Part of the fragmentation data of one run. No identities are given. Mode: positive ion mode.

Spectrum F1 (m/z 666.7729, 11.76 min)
244.165 4
359.208 4
389.259 5
409.771 4
438.295 8
438.788 4
447.304 4
467.306 5
505.337 7
621.406 4
651.438 5
651.770 4
652.118 6
666.770 100

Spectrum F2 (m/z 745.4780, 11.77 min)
148.996 41
301.210 6
325.213 7
443.256 5
465.239 6
467.252 9
489.239 9
601.521 23
602.522 7
621.481 8
623.497 23
742.606 5
743.455 6
745.476 100

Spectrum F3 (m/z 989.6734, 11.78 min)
117.092 5
853.587 4
989.679 100

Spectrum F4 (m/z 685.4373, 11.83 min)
685.437 100

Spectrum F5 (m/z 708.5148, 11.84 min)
439.201 8
495.268 56
496.270 28
551.329 93
552.332 36
553.331 5
607.391 100
608.397 37
609.392 7
663.455 90
664.462 41
665.463 10
687.490 5
705.473 5

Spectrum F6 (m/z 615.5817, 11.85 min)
615.581 100

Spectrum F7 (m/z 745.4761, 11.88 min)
148.998 38
167.009 7
301.213 6
443.250 5
465.236 10
467.252 16
489.238 8
601.520 15
602.525 7
621.498 6
623.503 29
663.445 6
743.459 6
745.477 100

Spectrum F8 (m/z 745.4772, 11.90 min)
148.998 29
301.214 10
325.210 5
465.237 12
467.251 6
489.232 10
490.233 5
601.517 12
621.490 6
622.510 5
623.502 13
624.506 4
743.463 9
745.479 100

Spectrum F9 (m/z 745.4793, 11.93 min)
148.998 34
170.979 6
301.211 5
325.211 5
443.258 5
465.229 5
467.253 12
489.238 8
601.520 22
623.501 15
624.512 7
687.121 5
745.477 100

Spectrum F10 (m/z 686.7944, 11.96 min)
452.301 3
559.518 6
670.794 5
671.114 3
671.453 2
671.785 2
686.798 100

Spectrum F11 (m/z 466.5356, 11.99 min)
465.240 5
466.534 100

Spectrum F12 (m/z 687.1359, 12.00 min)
87.046 1
389.258 1
438.289 2
467.305 1
467.816 2
496.333 3
559.529 2
621.421 1
670.790 4
671.102 2
671.452 2
671.781 1
685.436 18
687.135 100

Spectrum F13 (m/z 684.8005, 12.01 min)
438.289 100
447.288 57
452.287 68
467.815 54
496.329 59
525.356 56
621.416 68
670.791 94
671.119 93
684.800 65

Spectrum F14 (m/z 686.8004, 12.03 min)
371.247 1
409.276 1
496.337 1
525.360 2
563.383 1
621.426 1
671.098 1
686.800 100

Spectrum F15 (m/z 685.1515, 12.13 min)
117.093 73
173.133 67
351.230 57
389.247 73
495.827 56
496.323 73
505.332 100

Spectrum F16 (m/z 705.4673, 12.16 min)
576.506 7
686.809 11
687.139 17
690.473 11
690.778 9
705.466 100

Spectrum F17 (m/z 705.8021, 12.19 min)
686.799 4
687.479 5
690.132 4
690.461 9
705.804 100

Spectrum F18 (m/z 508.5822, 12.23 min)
256.263 5
506.549 13
508.582 100

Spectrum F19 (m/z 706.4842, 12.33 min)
583.400 2
690.482 2
704.473 3
706.484 100

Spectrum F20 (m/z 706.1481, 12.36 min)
607.384 1
679.459 2
690.462 2
706.148 100

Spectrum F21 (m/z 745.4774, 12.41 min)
95.089 4
148.998 22
301.211 8
302.215 4
325.212 5
465.235 7
467.254 6
489.238 13
601.523 16
621.486 6
623.504 19
624.510 7
743.460 9
745.478 100

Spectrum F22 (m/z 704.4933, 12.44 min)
155.009 47
380.246 37
409.271 57
438.789 49
467.322 37
496.331 75
575.502 100
576.511 40

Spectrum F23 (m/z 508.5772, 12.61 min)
203.049 6
256.261 11
505.335 5
506.570 18
508.581 100

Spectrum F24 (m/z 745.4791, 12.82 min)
148.997 19
325.214 5
465.237 7
467.259 8
489.236 9
601.528 11
621.494 5
623.502 14
725.497 6
725.830 11
726.168 8
726.495 4
743.455 8
745.477 100

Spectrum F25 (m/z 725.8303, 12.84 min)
117.090 3
121.103 3
148.998 43
167.007 2
409.269 2
467.253 4
496.326 4
575.501 11
576.504 8
597.490 26
598.489 12
685.429 5
723.493 35
725.830 100

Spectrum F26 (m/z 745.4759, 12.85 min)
148.999 29
301.214 6
443.247 6
465.232 8
467.257 9
489.236 6
601.525 10
623.500 17
725.499 6
725.827 9
726.165 7
728.827 5
743.468 4
745.474 100

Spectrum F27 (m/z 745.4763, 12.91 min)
148.995 19
301.213 6
465.234 7
467.255 9
468.256 5
489.237 7
601.516 13
621.494 4
623.505 15
624.499 5
725.499 7
725.832 10
726.165 8
745.476 100

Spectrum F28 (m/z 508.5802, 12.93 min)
506.567 11
508.583 100

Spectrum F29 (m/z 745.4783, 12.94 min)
148.998 23
194.999 6
301.214 11
325.211 7
409.210 7
443.254 6
465.245 7
467.255 10
489.243 9
601.521 13
623.503 19
725.498 6
743.465 8
745.474 100

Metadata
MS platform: maXis
Sample: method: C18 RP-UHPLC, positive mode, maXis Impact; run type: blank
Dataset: GFOP - Food - Plate12 fruit vegetable
Repository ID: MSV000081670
